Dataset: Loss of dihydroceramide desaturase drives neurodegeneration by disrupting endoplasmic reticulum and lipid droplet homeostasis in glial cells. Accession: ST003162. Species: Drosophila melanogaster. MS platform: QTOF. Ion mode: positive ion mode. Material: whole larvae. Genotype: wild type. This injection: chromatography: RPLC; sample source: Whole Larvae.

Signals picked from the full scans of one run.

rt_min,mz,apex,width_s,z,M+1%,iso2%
0.59,368.426,5.9e4,1,1,27,4
0.60,201.102,2.6e4,5,1,13,-
0.62,200.094,1.6e4,7,-,-,-
0.63,116.144,1.1e5,42,-,-,-
0.65,102.128,2.8e6,30,1,6,-
0.68,88.112,4.6e5,31,-,-,-
0.73,89.115,2.9e4,30,-,-,-
0.77,103.955,1.2e4,27,-,-,-
0.81,141.113,1.9e4,29,-,-,-
0.85,130.159,1.3e4,42,-,-,-
1.01,130.109,1.8e4,30,-,-,-
1.02,1386.508,1.0e4,7,-,-,-
1.03,1260.642,1.6e4,7,-,-,-
1.03,352.935,1.6e4,39,-,-,-
1.03,1260.463,1.5e4,7,-,-,-
1.03,1260.554,1.5e4,7,-,-,-
1.03,983.441,1.4e4,5,-,-,-
1.03,1053.688,1.3e4,6,1,39,22
1.03,1260.371,1.3e4,8,-,-,-
1.04,983.508,1.3e4,6,1,31,-
1.04,1053.545,1.2e4,5,-,-,-
1.04,983.376,1.2e4,6,-,-,-
1.04,1260.737,1.1e4,10,-,-,-
1.04,983.574,1.1e4,6,1,37,33
1.05,1053.758,1.4e4,6,1,48,-
1.05,1386.406,1.1e4,9,-,-,-
1.05,1054.903,1.0e4,5,-,-,-
1.06,1053.614,1.2e4,6,-,-,-
1.06,198.953,1.2e4,40,-,-,-
1.07,176.971,4.2e4,41,-,-,-
1.07,1118.256,1.6e4,8,-,-,-
1.07,1118.156,1.7e4,8,-,-,-
1.07,1016.778,1.6e4,6,-,-,-
1.07,1016.688,1.6e4,10,-,-,-
1.07,1016.505,1.4e4,11,-,-,-
1.07,1118.056,1.4e4,9,-,-,-
1.07,1016.416,1.2e4,9,-,-,-
1.08,1117.956,1.1e4,8,-,-,-
1.09,1162.308,1.7e4,10,-,-,-
1.09,1016.597,1.7e4,9,-,-,-
1.09,1162.183,1.6e4,10,-,-,-
1.09,1328.206,1.2e4,8,-,-,-
1.09,1162.058,1.2e4,10,2,113,-
1.09,1162.683,1.1e4,9,-,-,-
1.10,1016.870,1.0e4,9,-,-,-
1.11,1328.352,1.3e4,10,-,-,-
1.12,1184.239,1.2e4,6,-,-,-
1.12,1182.617,1.2e4,7,1,29,67
1.12,1182.761,1.5e4,6,-,-,-
1.12,1183.049,1.2e4,7,-,-,-
1.12,1184.364,1.1e4,6,-,-,-
1.13,1182.904,1.4e4,6,-,-,-
1.13,1379.385,1.1e4,8,3,165,-
1.15,1098.576,1.3e4,6,-,-,-
1.15,1098.433,1.2e4,6,1,30,-
1.16,1098.719,1.2e4,5,-,-,-
1.17,1516.974,1.2e4,7,2,116,-
1.17,1215.374,1.2e4,6,-,-,-
1.17,1210.778,4.1e4,6,1,10,-
1.17,1210.376,3.6e4,6,1,32,-
1.17,1210.978,3.1e4,6,-,-,-
1.17,1210.176,2.0e4,6,1,99,-
1.17,1214.974,1.8e4,5,1,21,-
1.17,1214.774,1.4e4,6,1,37,-
1.17,1264.758,1.2e4,7,1,36,-
1.18,1210.577,4.5e4,6,1,18,-
1.18,1215.175,1.6e4,6,-,-,-
1.21,1252.837,1.6e4,6,1,20,-
1.21,1253.038,1.6e4,6,-,-,-
1.21,1253.238,1.2e4,6,-,-,-
1.21,1252.636,1.2e4,6,1,47,-
1.22,1044.032,1.4e4,6,3,150,-
1.27,968.960,3.4e4,5,2,110,-
1.27,608.089,4.3e4,3,1,23,-
1.27,204.087,1.5e4,3,-,-,-
1.27,768.122,1.4e4,4,1,28,11
1.27,646.312,1.1e4,4,3,96,-
1.29,464.081,3.4e4,3,1,16,-
1.29,485.359,2.6e4,4,1,32,-
1.29,243.183,1.3e4,3,2,30,-
1.29,869.129,1.2e4,3,1,33,-
1.30,664.117,1.4e5,3,1,24,11
1.30,384.773,2.0e4,4,2,45,-
1.31,159.161,3.4e4,5,1,10,-
1.31,375.224,3.1e4,3,1,21,-
1.31,489.115,3.1e4,3,1,15,-
1.31,428.037,2.7e4,3,1,14,-
1.31,332.563,1.7e4,3,2,29,-
1.31,369.249,1.3e4,3,1,23,-
1.31,427.095,1.1e4,3,1,25,-
1.31,542.068,1.1e4,3,1,25,-
1.31,262.048,5.7e5,3,1,9,2
1.31,348.071,3.0e5,2,1,13,2
1.31,216.043,1.8e5,3,1,9,2
1.31,309.166,9.7e4,3,1,14,3
1.31,523.088,5.9e4,2,1,20,-
1.31,522.078,4.1e4,2,-,-,-
1.31,136.063,4.1e4,2,-,-,-
1.31,246.181,3.4e4,3,1,15,-
1.31,199.016,2.7e4,3,1,10,-
1.31,335.074,1.7e4,3,1,12,-
1.31,291.131,1.7e4,2,1,16,-
1.31,245.021,1.5e4,3,-,-,-
1.32,189.161,7.8e4,3,1,13,-
1.32,308.091,5.8e4,2,1,12,-
1.32,98.984,5.0e4,3,-,-,-
1.32,260.197,3.1e4,3,1,15,-
1.32,127.039,1.8e4,3,-,-,-
1.32,243.027,1.6e4,3,-,-,-
1.32,225.016,1.5e4,3,-,-,-
1.32,276.156,1.4e4,2,-,-,-
1.32,434.061,1.3e4,2,-,-,-
1.32,291.153,1.1e4,3,-,-,-
1.32,109.028,1.0e4,3,-,-,-
1.33,184.074,7.3e5,2,1,5,-
1.33,175.143,5.9e5,2,1,8,1
1.33,258.111,1.5e5,2,1,8,2
1.33,84.081,1.0e5,3,1,5,-
1.33,217.130,7.4e4,5,1,10,17
1.33,130.091,7.1e4,2,1,7,-
1.33,123.055,5.9e4,3,1,7,-
1.33,161.129,5.4e4,3,-,-,-
1.33,266.160,5.2e4,3,1,13,-
1.33,203.149,4.5e4,3,-,-,-
1.33,147.113,3.5e4,3,1,10,-
1.33,125.000,3.1e4,2,-,-,-
1.33,130.121,2.3e4,3,-,-,-
1.33,170.093,2.1e4,2,-,-,-
1.33,205.155,1.2e4,3,-,-,-
1.34,175.120,1.5e6,3,1,7,1
1.34,188.176,8.5e4,3,-,-,-
1.34,284.030,8.1e4,2,1,10,-
1.34,358.186,4.0e4,2,1,16,-
1.34,283.019,3.4e4,3,-,-,-
1.34,527.158,3.0e4,3,1,21,7
1.34,255.098,2.6e4,3,1,15,-
1.34,158.092,2.1e4,3,-,-,-
1.34,100.076,1.2e4,4,-,-,-
1.34,171.149,1.2e4,3,-,-,-
1.34,370.053,1.1e4,3,-,-,-
1.35,548.172,3.6e4,3,1,21,-
1.35,280.092,3.5e4,2,1,11,-
1.35,360.150,2.9e4,12,-,-,-
1.35,306.012,2.9e4,3,1,10,-
1.35,265.112,2.0e4,4,-,-,-
1.35,122.071,1.8e4,4,-,-,-
1.35,238.045,1.6e4,4,1,8,-
1.36,206.056,1.6e5,4,1,6,1
1.36,197.101,5.0e4,2,-,-,-
1.36,146.982,1.8e4,4,-,-,-
1.36,228.037,1.8e4,4,1,7,-
1.36,433.093,1.5e4,3,1,18,-
1.36,219.083,1.4e4,2,-,-,-
1.36,305.001,1.4e4,3,-,-,-
1.36,539.217,1.0e4,2,-,-,-
1.36,260.027,1.1e4,3,-,-,-
1.37,104.107,2.9e6,4,1,5,-
1.37,365.106,7.0e5,5,1,13,3
1.37,162.113,3.9e5,6,1,8,-
1.37,164.930,1.9e4,4,-,-,-
1.37,80.947,1.4e4,4,-,-,-
1.38,204.123,2.2e5,8,1,10,-
1.38,423.064,3.7e4,4,1,14,33
1.38,85.028,2.7e4,10,-,-,-
1.38,191.040,2.6e4,5,-,-,-
1.38,146.117,1.8e4,5,-,-,-
1.39,147.075,1.8e4,8,-,-,-
1.40,84.044,3.6e4,9,-,-,-
1.40,222.029,3.3e4,13,1,6,9
1.40,169.058,3.0e4,6,-,-,-
1.41,439.038,1.7e4,5,1,16,39
1.41,381.079,9.9e4,6,1,13,10
1.41,130.049,5.3e4,8,-,-,-
1.41,226.044,3.0e4,4,1,9,-
1.42,160.034,2.4e4,5,1,7,-
1.42,291.069,2.3e4,5,1,13,-
1.44,136.075,6.3e4,7,-,-,-
1.44,241.154,3.0e4,9,1,17,-
1.44,380.130,1.9e4,5,1,31,-
1.44,242.018,1.3e4,5,-,-,-
1.45,182.080,8.6e4,7,1,10,-
1.45,307.043,6.0e4,6,1,12,7
1.45,165.054,5.9e4,6,1,12,1
1.45,396.105,3.4e4,5,1,18,9
1.45,123.045,2.6e4,4,-,-,-
1.46,116.070,6.5e5,7,1,6,-
1.46,118.085,1.6e4,7,-,-,-
1.46,137.045,2.3e4,3,-,-,-
1.47,86.096,1.8e5,5,1,6,-
1.47,132.101,8.4e4,5,1,8,-
1.47,103.053,2.0e4,4,-,-,-
1.47,188.069,1.9e4,5,1,14,-
1.47,389.110,1.2e4,6,1,21,13
1.47,95.059,1.1e4,24,-,-,-
1.48,120.080,1.2e5,4,1,9,-
1.48,166.085,6.4e4,4,1,9,-
1.50,242.099,4.4e4,4,1,12,-
1.50,220.117,3.9e4,4,1,10,2
1.50,258.073,2.5e4,4,1,14,9
1.50,217.103,1.4e4,8,-,-,-
1.50,111.073,1.3e4,18,-,-,-
1.50,233.078,1.3e4,4,-,-,-
1.50,195.121,1.1e4,8,-,-,-
1.50,135.002,1.1e4,4,-,-,-
1.51,188.175,5.2e4,12,-,-,-
1.51,91.053,3.1e4,10,1,11,-
1.51,196.096,1.8e5,8,1,13,2
1.51,137.058,1.2e5,8,-,-,-
1.51,234.052,2.4e4,8,1,13,9
1.51,218.077,2.2e4,8,-,-,-
1.51,123.052,2.0e4,7,-,-,-
1.51,119.048,1.3e4,13,-,-,-
1.51,146.026,1.3e4,7,-,-,-
1.52,178.058,3.1e4,12,-,-,-
1.53,110.070,2.0e5,20,-,-,-
1.54,156.076,2.7e5,22,1,7,-
1.55,83.059,2.1e4,22,-,-,-
1.58,154.085,3.3e4,8,1,10,-
1.58,138.062,1.1e4,9,-,-,-
1.60,317.092,3.6e4,8,1,16,12
1.60,301.118,3.0e4,7,1,14,-
1.60,260.185,1.0e4,5,1,15,-
1.62,117.090,1.6e4,7,-,-,-
1.63,231.098,7.3e4,7,1,10,-
1.64,215.125,1.9e5,7,1,10,-
1.64,193.143,5.2e4,7,1,12,-
1.65,59.048,2.2e4,7,1,4,-
1.65,114.091,1.6e4,7,-,-,-
1.66,150.112,3.6e4,12,-,-,-
1.67,298.187,2.2e4,17,1,17,-
1.70,302.233,1.1e4,4,1,24,-
1.71,130.104,1.8e4,4,-,-,-
1.72,273.168,3.1e4,4,1,15,3
1.72,251.186,1.4e4,4,1,19,-
1.77,314.233,2.5e4,4,1,22,4
1.79,309.227,1.3e4,4,-,-,-
1.84,163.133,1.2e5,4,1,9,1
1.84,185.115,3.7e4,3,1,9,-
1.85,107.070,4.0e4,4,1,4,-
1.85,89.060,3.4e4,4,1,6,-
1.85,285.110,1.5e4,5,1,13,9
1.85,113.060,4.1e4,5,1,7,-
1.85,269.136,3.6e4,4,1,14,-
1.85,247.154,3.4e4,4,1,16,-
1.87,316.248,4.4e4,4,1,20,4
1.89,130.159,1.1e4,30,-,-,-
1.93,360.275,5.6e4,4,1,23,3
2.00,336.229,3.0e5,4,1,19,3
2.00,224.201,8.2e4,4,1,18,-
2.00,242.212,1.5e4,4,1,18,-
2.05,342.262,4.4e4,4,1,24,4
2.05,121.048,1.9e4,2,-,-,-
2.06,387.178,1.5e5,4,1,21,4
2.06,404.204,1.2e5,4,1,22,5
2.06,488.299,7.2e4,4,1,30,6
2.06,425.134,6.8e4,4,1,26,9
2.06,474.283,4.4e4,4,1,44,11
2.06,445.231,2.6e4,5,-,-,-
2.06,105.067,1.9e4,4,1,10,-
2.06,460.267,1.8e4,4,1,33,7
2.06,121.059,1.5e4,2,-,-,-
2.06,502.241,1.4e4,4,1,32,8
2.06,267.120,1.2e4,3,1,16,-
2.07,431.215,3.5e4,4,1,25,5
2.07,409.160,1.0e4,4,1,25,-
2.12,244.227,3.3e4,4,1,16,-
2.12,226.216,3.1e4,4,1,17,-
2.18,386.290,4.1e4,8,1,25,4
2.19,362.244,1.5e5,4,1,21,3
2.24,338.244,1.1e5,4,1,20,3
2.24,350.244,6.8e4,6,1,21,3
2.26,583.254,1.3e4,4,1,38,9
2.27,246.243,2.0e4,4,1,16,-
2.29,285.290,1.1e4,4,1,19,-
2.31,113.060,8.7e4,5,1,6,-
2.31,318.191,8.2e4,5,1,17,3
2.31,301.165,2.4e4,5,1,18,4
2.31,323.147,2.2e4,5,1,19,-
2.33,84.044,1.3e4,33,-,-,-
2.34,344.280,2.0e5,5,1,20,3
2.34,158.154,1.1e4,4,1,15,-
2.35,328.212,1.2e4,4,1,20,4
2.36,415.212,4.1e4,5,1,27,5
2.36,432.238,3.9e4,4,1,27,4
2.36,516.332,3.2e4,4,1,34,7
2.36,453.168,1.3e4,5,1,28,15
2.37,502.316,2.0e4,4,1,37,8
2.38,130.049,2.0e4,32,-,-,-
2.40,343.296,4.8e4,4,-,-,-
2.40,240.232,1.5e4,5,-,-,-
2.44,388.306,1.8e5,5,1,21,4
2.44,352.260,4.5e4,5,1,20,4
2.54,358.296,1.2e4,5,1,25,-
2.58,364.261,5.9e6,6,1,21,3
2.58,110.071,9.8e4,12,1,7,-
2.58,386.242,5.1e4,4,1,20,-
2.58,727.511,2.5e4,3,1,41,12
2.58,402.215,2.1e4,4,-,-,-
2.58,83.060,1.2e4,12,1,7,-
2.58,750.446,2.2e4,4,1,45,12
2.58,219.187,1.8e4,4,1,16,-
2.59,316.212,6.6e4,5,1,18,3
2.59,252.232,1.4e4,5,1,16,-
2.63,415.212,1.1e4,8,1,30,6
2.66,370.296,2.4e5,5,1,21,3
2.68,414.322,5.6e4,6,1,25,5
2.69,304.300,2.3e4,5,1,25,4
2.72,358.296,3.8e4,5,1,25,4
2.75,390.275,3.0e4,5,1,24,4
2.77,175.119,1.8e4,23,-,-,-
2.78,176.971,2.6e4,342,-,-,-
2.82,466.293,1.7e4,5,1,24,-
2.92,121.051,3.1e4,365,-,-,-
2.92,378.276,9.2e4,8,1,22,-
3.02,380.184,1.1e4,4,1,21,-
3.02,342.228,1.2e5,5,1,19,3
3.02,366.276,9.7e4,4,1,22,3
3.02,364.210,1.8e4,4,1,21,-
3.06,378.226,1.5e5,4,1,19,3
3.06,330.228,3.5e4,5,1,16,4
3.06,148.061,1.4e4,4,-,-,-
3.07,356.244,3.2e5,5,1,21,3
3.07,394.199,7.3e4,5,1,21,9
3.07,733.461,4.9e4,3,1,41,11
3.07,400.281,3.5e4,5,1,23,-
3.07,471.307,2.1e4,5,1,28,6
3.07,414.297,1.3e4,5,-,-,-
3.07,457.364,4.2e4,6,1,30,5
3.07,274.274,2.8e4,5,1,19,2
3.07,429.332,1.0e4,6,1,29,-
3.08,443.348,1.3e4,7,-,-,-
3.12,313.322,1.3e4,5,1,22,-
3.17,478.322,2.4e4,5,1,41,-
3.18,457.364,5.2e4,8,-,-,-
3.19,400.281,4.3e4,7,1,25,5
3.19,471.307,2.1e4,7,1,28,8
3.20,452.322,5.0e4,4,1,27,6
3.20,468.309,1.9e4,5,1,27,6
3.21,429.368,2.1e4,6,1,27,6
3.21,443.348,1.7e4,8,1,28,-
3.22,356.244,1.5e6,4,1,20,3
3.22,378.226,4.5e5,5,1,20,3
3.22,733.462,3.4e5,4,1,44,10
3.22,394.200,1.6e5,5,1,20,9
3.22,148.060,3.5e4,5,1,7,-
3.22,84.044,3.4e4,5,1,9,-
3.22,130.050,2.8e4,6,1,6,-
3.22,711.479,1.5e4,4,1,41,10
3.22,102.055,1.4e4,5,1,7,-
3.22,749.434,1.0e4,5,1,47,19
3.22,372.312,1.5e6,5,1,21,3
3.22,597.303,1.1e4,5,1,31,10
3.22,337.274,1.1e4,5,1,23,5
3.23,429.333,1.2e4,9,1,30,7
3.25,458.367,1.5e4,9,1,18,-
3.33,329.317,1.4e4,5,1,20,-
3.34,371.327,2.6e4,5,-,-,-
3.35,392.291,5.3e4,5,1,23,4
3.35,175.119,1.1e4,40,-,-,-
3.38,110.071,1.4e4,40,1,10,-
3.42,416.337,5.9e4,5,1,27,5
3.42,141.113,1.9e4,515,-,-,-
3.44,380.291,5.7e4,6,1,28,4
3.45,468.309,2.4e5,5,1,23,4
3.50,494.325,1.1e5,5,1,25,5
3.54,398.328,6.0e5,6,1,25,4
3.59,103.955,1.0e4,235,-,-,-
3.63,426.262,1.8e4,5,1,20,5
3.66,386.327,1.0e4,6,-,-,-
3.68,344.244,1.8e5,5,1,19,3
3.68,366.225,4.2e4,5,1,20,-
3.69,382.199,1.7e4,5,1,23,12
3.78,494.325,4.6e5,6,1,25,4
3.85,442.353,2.6e4,6,1,30,5
3.85,332.331,1.9e4,5,1,24,-
3.93,386.327,1.4e4,6,1,28,5
3.94,445.364,1.2e4,6,1,28,-
3.94,84.044,1.1e4,8,-,-,-
3.95,358.260,2.4e5,5,1,19,3
3.95,520.340,9.6e4,5,1,26,6
3.95,459.380,4.2e4,6,1,29,6
3.95,396.215,3.6e4,6,1,24,11
3.95,737.492,2.5e4,4,1,44,11
3.95,402.296,2.0e4,6,1,24,6
3.95,380.241,1.0e5,6,1,22,3
3.98,424.343,1.5e5,6,1,27,4
4.00,452.277,3.3e4,6,1,22,6
4.25,520.340,1.7e5,5,1,26,5
4.35,395.276,1.2e4,6,1,24,-
4.39,384.275,5.1e4,6,1,22,4
4.39,406.257,2.9e4,6,1,26,4
4.39,422.231,1.4e4,5,1,23,11
4.49,478.293,1.5e4,6,1,28,6
4.52,810.557,1.8e4,7,1,46,12
4.54,284.332,7.9e4,6,1,20,-
4.61,766.531,2.8e4,7,1,41,10
4.62,400.342,1.2e4,6,-,-,-
4.68,722.505,4.0e4,6,1,40,11
4.77,678.479,4.6e4,7,1,39,11
4.78,496.340,1.6e4,6,1,27,7
